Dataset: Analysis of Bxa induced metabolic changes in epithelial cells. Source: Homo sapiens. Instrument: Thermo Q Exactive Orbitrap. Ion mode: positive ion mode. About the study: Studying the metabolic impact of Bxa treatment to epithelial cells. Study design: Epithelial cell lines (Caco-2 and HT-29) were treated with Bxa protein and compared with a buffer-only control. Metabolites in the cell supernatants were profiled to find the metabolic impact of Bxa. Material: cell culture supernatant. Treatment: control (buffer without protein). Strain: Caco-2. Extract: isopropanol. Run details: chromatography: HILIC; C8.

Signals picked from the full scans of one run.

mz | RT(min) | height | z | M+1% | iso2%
74.096 | 15.75 | 8.5e4 | - | - | -
197.173 | 15.75 | 4.0e4 | 1 | 8 | -
163.133 | 15.76 | 1.8e5 | - | - | -
388.254 | 15.76 | 2.3e4 | - | - | -
432.281 | 15.78 | 2.1e4 | - | - | -
125.986 | 15.80 | 1.6e5 | - | - | -
163.133 | 15.81 | 1.8e5 | - | - | -
132.102 | 15.81 | 1.0e5 | - | - | -
182.985 | 15.81 | 8.4e4 | 1 | 6 | -
162.076 | 15.81 | 6.0e4 | - | - | -
163.133 | 15.83 | 1.8e5 | - | - | -
158.027 | 15.83 | 1.8e5 | - | - | -
144.982 | 15.83 | 6.9e4 | - | - | -
214.084 | 15.83 | 2.0e4 | - | - | -
125.986 | 15.84 | 1.6e5 | - | - | -
74.096 | 15.85 | 9.1e4 | - | - | -
113.964 | 15.85 | 6.1e4 | - | - | -
144.982 | 15.86 | 7.6e4 | - | - | -
158.027 | 15.88 | 1.9e5 | - | - | -
182.985 | 15.88 | 1.0e5 | 1 | 5 | -
125.986 | 15.89 | 1.6e5 | - | - | -
144.982 | 15.90 | 7.6e4 | - | - | -
214.083 | 15.95 | 1.8e4 | - | - | -
163.133 | 15.98 | 1.1e5 | - | - | -
141.001 | 15.99 | 1.1e5 | - | - | -
